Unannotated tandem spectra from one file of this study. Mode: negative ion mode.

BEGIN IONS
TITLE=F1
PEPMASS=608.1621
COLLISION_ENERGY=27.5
59.013 17
71.013 16
85.028 18
113.023 20
134.036 31
138.055 20
193.050 21
249.061 12
267.072 46
443.119 100
END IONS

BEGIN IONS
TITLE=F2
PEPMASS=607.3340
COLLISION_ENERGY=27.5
59.013 95
71.013 38
85.028 24
97.065 17
101.023 23
113.023 24
161.044 16
503.323 100
504.326 16
521.333 27
END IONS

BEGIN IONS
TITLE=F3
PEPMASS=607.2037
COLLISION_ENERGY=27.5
59.013 100
71.013 62
73.028 34
85.028 47
87.008 25
101.023 29
113.024 36
151.039 31
355.118 36
607.198 34
END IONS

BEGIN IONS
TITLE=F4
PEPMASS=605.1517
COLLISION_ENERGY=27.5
59.013 25
71.013 25
85.028 22
113.023 32
134.036 36
161.024 43
193.050 23
267.072 71
443.119 100
605.150 39
END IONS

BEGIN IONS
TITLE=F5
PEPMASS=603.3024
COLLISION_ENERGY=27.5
59.012 4
78.958 5
87.008 7
88.003 10
88.987 15
89.023 100
152.995 3
171.102 5
277.217 3
295.228 3
END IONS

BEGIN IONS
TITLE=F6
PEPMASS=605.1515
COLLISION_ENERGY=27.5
59.013 32
71.013 24
85.028 19
113.023 25
134.036 36
135.044 18
161.024 41
193.050 23
267.072 40
443.120 100
END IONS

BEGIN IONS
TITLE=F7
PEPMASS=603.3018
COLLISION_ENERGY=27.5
59.013 69
71.012 19
89.023 19
101.023 19
209.118 23
245.190 17
253.093 35
289.181 100
307.192 66
603.305 24
END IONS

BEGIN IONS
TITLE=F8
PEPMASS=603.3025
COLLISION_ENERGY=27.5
59.013 45
70.093 9
71.013 23
73.029 11
89.023 16
101.023 22
103.039 15
125.023 11
163.060 17
235.170 100
END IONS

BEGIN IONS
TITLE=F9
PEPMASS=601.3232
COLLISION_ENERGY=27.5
59.013 3
71.012 2
87.008 100
88.003 15
89.023 2
113.023 2
277.217 32
278.221 2
323.098 2
END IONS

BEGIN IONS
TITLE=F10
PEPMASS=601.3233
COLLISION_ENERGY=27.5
59.013 45
71.013 59
87.007 69
89.023 46
101.023 34
113.023 42
179.055 20
277.217 100
291.233 28
341.109 54
END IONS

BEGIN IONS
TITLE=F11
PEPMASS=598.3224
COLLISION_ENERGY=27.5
59.012 4
71.013 4
78.958 9
82.953 15
84.008 100
84.950 13
152.995 7
253.092 9
277.218 31
538.274 5
END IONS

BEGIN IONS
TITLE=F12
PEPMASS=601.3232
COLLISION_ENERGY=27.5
59.013 71
71.013 62
87.008 17
89.023 59
101.023 30
113.023 28
119.034 22
179.055 19
277.217 100
341.109 38
END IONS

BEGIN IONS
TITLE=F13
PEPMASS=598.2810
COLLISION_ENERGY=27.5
58.028 15
74.023 28
99.055 21
128.034 69
143.045 98
179.046 26
210.088 20
254.078 52
272.089 100
598.281 23
END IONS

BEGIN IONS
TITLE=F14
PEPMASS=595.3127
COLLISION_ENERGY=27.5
59.013 2
117.034 14
119.049 24
145.029 100
146.032 4
163.039 18
287.223 9
433.260 67
434.263 10
END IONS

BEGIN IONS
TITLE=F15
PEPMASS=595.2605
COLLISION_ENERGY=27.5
59.013 60
71.012 10
73.028 7
78.958 5
85.028 9
87.044 100
509.259 22
515.878 6
551.270 46
552.272 9
END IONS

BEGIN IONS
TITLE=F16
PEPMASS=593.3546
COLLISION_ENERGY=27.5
59.013 100
71.013 19
73.028 5
83.012 6
85.028 7
101.023 6
113.024 15
172.134 4
345.296 5
489.344 18
END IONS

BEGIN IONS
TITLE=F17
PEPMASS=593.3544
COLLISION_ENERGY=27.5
59.013 100
71.013 16
85.028 11
101.023 8
113.023 9
489.343 54
490.346 9
507.353 29
508.359 5
549.365 4
END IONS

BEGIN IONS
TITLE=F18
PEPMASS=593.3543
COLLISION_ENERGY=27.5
57.033 5
59.013 100
71.012 15
73.028 5
85.028 13
101.023 10
113.023 9
489.344 47
490.344 7
507.355 24
END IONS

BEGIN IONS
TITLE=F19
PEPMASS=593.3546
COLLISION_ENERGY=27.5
59.013 100
71.013 21
74.059 6
85.029 9
89.023 14
97.065 6
101.023 10
113.023 17
489.346 10
593.357 7
END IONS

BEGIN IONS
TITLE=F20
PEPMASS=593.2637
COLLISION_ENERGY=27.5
71.013 7
78.985 5
79.956 33
80.964 62
94.980 14
148.990 5
152.985 6
164.986 10
225.007 14
593.263 100
END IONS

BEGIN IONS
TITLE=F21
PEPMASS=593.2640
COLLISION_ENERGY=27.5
59.013 6
71.013 7
79.956 34
80.964 58
94.980 13
122.975 6
152.986 6
164.986 9
225.007 16
593.264 100
END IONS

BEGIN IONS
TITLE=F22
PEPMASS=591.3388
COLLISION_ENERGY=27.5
59.013 100
71.013 16
85.028 10
101.023 9
113.023 8
161.045 7
375.239 6
487.328 37
488.331 4
505.337 17
END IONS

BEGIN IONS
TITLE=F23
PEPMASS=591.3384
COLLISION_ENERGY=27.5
59.013 100
71.013 23
85.028 11
101.023 17
113.023 11
161.044 8
255.102 12
375.241 9
487.326 44
505.339 16
END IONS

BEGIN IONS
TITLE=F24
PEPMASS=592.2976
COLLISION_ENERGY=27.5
61.987 100
80.964 2
END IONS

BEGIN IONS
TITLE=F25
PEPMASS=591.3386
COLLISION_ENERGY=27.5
59.013 46
71.012 16
78.985 9
79.956 17
80.964 100
94.980 20
148.991 9
152.985 12
164.986 14
225.007 22
END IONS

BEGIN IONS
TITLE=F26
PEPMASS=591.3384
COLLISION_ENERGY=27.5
59.013 100
71.013 16
73.028 6
85.028 13
101.023 12
113.023 9
161.045 6
487.328 21
505.339 11
591.344 13
END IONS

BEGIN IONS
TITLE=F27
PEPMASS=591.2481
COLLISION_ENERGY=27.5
59.013 51
71.012 9
78.985 6
79.956 13
80.964 71
94.980 15
152.985 9
164.985 12
225.007 19
591.248 100
END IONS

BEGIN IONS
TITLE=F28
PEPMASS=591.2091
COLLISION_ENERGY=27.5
136.016 47
137.024 9
151.003 10
151.039 67
166.026 31
181.050 39
357.098 14
372.121 7
387.145 100
388.147 10
END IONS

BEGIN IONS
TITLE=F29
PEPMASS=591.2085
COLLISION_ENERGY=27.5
59.013 52
71.013 30
85.028 28
113.023 29
136.016 59
151.039 74
166.026 33
181.050 39
267.072 39
387.145 100
END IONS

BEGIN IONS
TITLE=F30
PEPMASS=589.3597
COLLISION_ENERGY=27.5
59.013 100
71.012 5
85.028 3
113.023 4
469.318 3
END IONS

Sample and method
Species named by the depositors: Sesbania cannabina
MS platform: Q Exactive
Dataset: Reference metabolome of Sesbania cannabina, several tissues, redundant spectra removed
